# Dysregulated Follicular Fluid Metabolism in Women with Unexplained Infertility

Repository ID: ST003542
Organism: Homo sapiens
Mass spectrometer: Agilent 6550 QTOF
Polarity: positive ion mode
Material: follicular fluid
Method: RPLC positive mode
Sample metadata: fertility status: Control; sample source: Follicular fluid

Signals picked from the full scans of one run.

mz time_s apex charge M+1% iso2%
177.031 58 1.1e5 - - -
127.023 62 7.9e5 - - -
185.064 62 7.3e5 - - -
143.000 62 6.6e5 - - -
129.992 62 3.4e5 - - -
175.034 62 2.3e5 - - -
128.023 62 1.7e5 - - -
201.041 62 1.6e5 - - -
107.042 62 1.4e5 - - -
172.056 62 1.4e5 - - -
176.034 62 4.8e4 - - -
136.063 62 3.3e4 - - -
175.116 70 1.2e5 1 7 -
135.001 70 5.2e4 - - -
191.037 70 2.0e4 - - -
261.085 73 4.0e6 1 9 4
283.067 73 1.4e6 1 8 4
277.059 73 8.0e5 1 9 10
521.163 73 3.4e5 1 18 9
543.145 73 2.5e5 1 17 9
299.040 73 2.3e5 1 9 10
737.278 73 1.8e5 - - -
269.086 73 9.9e4 1 15 -
419.040 73 7.2e4 - - -
537.134 73 2.2e4 1 21 -
169.056 73 2.0e4 - - -
156.074 73 1.6e4 - - -
298.150 73 1.6e4 - - -
239.103 76 2.9e6 1 9 4
499.182 76 8.1e5 1 19 9
114.065 76 4.7e5 1 4 -
477.199 76 2.0e5 - - -
146.079 76 1.6e5 - - -
352.160 76 1.5e5 - - -
759.259 76 9.4e4 1 26 -
132.075 76 7.6e4 1 5 -
781.241 76 7.4e4 1 27 16
601.102 76 5.1e4 1 21 39
803.222 76 5.0e4 1 29 -
515.153 76 5.0e4 - - -
374.142 76 4.2e4 - - -
158.061 76 3.5e4 - - -
130.048 76 3.2e4 1 10 -
370.171 76 2.9e4 - - -
168.060 76 2.8e4 - - -
341.024 76 2.5e4 1 9 36
100.074 76 2.2e4 - - -
659.060 76 1.9e4 - - -
150.110 76 1.6e4 - - -
413.212 76 1.5e4 - - -
354.164 79 2.4e4 1 19 -
175.088 79 2.3e4 1 16 -
120.079 82 1.9e5 1 9 -
116.069 82 1.5e5 1 6 -
293.240 82 8.9e4 1 15 2
166.084 82 8.1e4 1 11 -
132.100 82 5.1e4 1 7 -
158.151 82 2.8e4 - - -
103.053 82 2.4e4 1 11 -
160.130 82 2.3e4 - - -
222.109 82 1.6e4 1 12 -
160.095 86 3.7e5 1 8 -
139.071 86 3.2e4 - - -
127.022 86 1.5e4 - - -
185.063 86 1.5e4 1 23 -
162.110 90 1.1e6 1 7 1
188.068 90 6.1e4 1 14 -
266.156 90 2.2e4 1 15 -
129.992 90 2.1e4 - - -
102.090 90 1.9e4 1 9 -
187.105 93 1.1e5 - - -
247.104 93 6.6e4 1 16 2
159.089 93 4.2e4 - - -
201.099 93 4.1e4 1 13 -
170.079 93 3.5e4 - - -
135.045 93 2.8e4 - - -
130.063 93 2.8e4 1 11 -
205.094 93 1.7e4 - - -
172.094 97 2.5e4 - - -
113.106 97 2.5e4 - - -
104.106 107 1.2e6 1 5 -
118.085 111 2.5e6 1 5 -
257.143 111 2.7e4 - - -
140.066 111 2.0e4 - - -
235.162 111 2.0e4 - - -
258.107 121 7.5e4 1 10 -
116.105 121 1.7e4 - - -
138.053 125 1.7e5 1 9 -
130.084 129 6.9e4 1 6 -
187.141 132 1.1e5 1 10 -
236.146 132 6.1e4 1 12 2
146.115 132 3.2e4 1 9 -
247.105 140 4.4e4 1 16 -
159.089 140 2.9e4 - - -
201.100 140 2.7e4 1 15 3
130.063 140 2.2e4 1 13 -
195.085 143 1.8e4 1 12 -
116.069 148 3.6e4 1 8 -
204.120 156 4.0e5 1 9 1
162.110 170 4.8e4 1 9 -
195.111 179 2.5e4 1 13 -
197.125 179 2.0e4 - - -
144.100 193 1.1e6 1 7 1
217.101 193 2.8e4 1 9 -
202.178 199 1.5e6 1 10 1
302.192 199 2.5e4 1 19 -
102.090 206 2.8e4 1 8 -
247.141 221 2.4e5 1 15 -
118.063 221 4.6e4 1 10 -
144.079 221 3.6e4 1 12 -
188.068 225 2.8e5 1 12 1
146.058 225 3.2e4 1 11 -
117.089 232 4.8e4 - - -
171.147 242 5.6e4 1 10 -
100.074 245 2.2e5 1 5 -
211.141 245 2.5e4 1 13 -
231.117 253 7.0e4 1 11 -
156.100 258 4.0e6 1 8 1
110.095 258 3.7e4 - - -
229.152 261 9.3e4 1 12 -
160.131 261 2.0e4 - - -
227.172 266 1.1e5 1 14 -
245.096 266 2.9e4 1 12 -
346.218 270 1.2e5 1 18 -
261.127 270 1.0e5 1 12 3
239.146 270 2.7e4 1 11 -
208.130 274 3.6e4 - - -
281.102 274 3.0e4 1 16 34
194.115 274 2.7e4 - - -
111.079 274 2.1e4 1 14 -
206.114 274 1.5e4 - - -
245.133 277 6.8e4 1 10 -
232.151 277 4.7e4 1 12 -
181.083 277 2.1e4 1 12 -
114.090 282 1.0e6 1 6 -
272.182 282 1.1e5 1 14 -
363.212 286 1.6e5 1 21 -
158.115 286 1.0e5 1 10 -
224.080 286 4.7e4 1 14 31
259.112 286 3.8e4 1 12 -
125.014 286 3.6e4 1 8 32
446.233 286 3.4e4 1 25 6
338.147 286 3.3e4 1 19 -
246.203 290 2.0e5 1 13 1
275.143 290 1.1e5 1 11 -
207.054 290 3.5e4 - - -
253.161 290 2.2e4 1 15 -
185.126 299 4.9e5 1 10 -
126.090 299 2.6e5 1 6 -
125.105 299 6.9e4 - - -
241.151 299 4.2e4 1 13 -
102.126 299 3.4e4 - - -
289.122 299 2.5e4 1 12 9
259.148 299 1.9e4 1 16 -
273.126 299 1.6e4 1 14 -
305.153 303 1.0e5 1 13 4
283.171 303 5.6e4 1 17 4
207.108 303 4.1e4 - - -
300.198 303 2.3e4 1 19 -
143.116 303 2.1e4 - - -
246.166 303 1.7e4 1 20 -
316.208 306 7.5e5 1 17 2
149.021 306 4.2e4 1 9 -
314.155 306 4.1e4 1 17 -
177.052 306 2.9e4 1 10 -
245.075 306 2.6e4 1 14 -
289.159 310 1.1e5 1 13 2
217.167 310 9.0e4 1 14 -
267.176 310 2.8e4 - - -
130.157 315 8.5e4 1 9 -
361.196 315 6.6e4 1 22 -
303.137 315 3.5e4 1 14 -
255.158 315 1.7e4 - - -
416.223 318 2.4e5 1 19 -
170.115 318 1.4e5 1 9 -
221.167 318 7.1e4 2 26 -
319.168 318 6.8e4 1 14 -
441.326 318 6.4e4 1 26 4
297.186 318 2.8e4 - - -
305.207 318 1.8e4 1 22 -
314.213 318 1.7e4 1 23 -
303.175 323 4.6e4 - - -
333.099 323 2.7e4 1 22 6
226.177 323 2.2e4 - - -
246.145 323 1.7e4 - - -
388.263 323 1.6e4 1 25 -
117.068 323 1.6e4 - - -
317.155 326 2.7e4 - - -
167.104 326 1.7e4 - - -
149.094 326 1.6e4 1 14 -
304.206 326 1.6e4 - - -
259.162 326 1.5e4 - - -
121.099 326 1.5e4 - - -
485.353 329 8.6e5 1 28 4
243.180 329 4.8e5 2 29 -
349.179 329 1.1e5 1 14 -
344.223 329 1.1e5 1 15 -
327.197 329 7.0e4 1 20 6
302.192 329 5.3e4 - - -
328.227 329 2.3e4 1 15 -
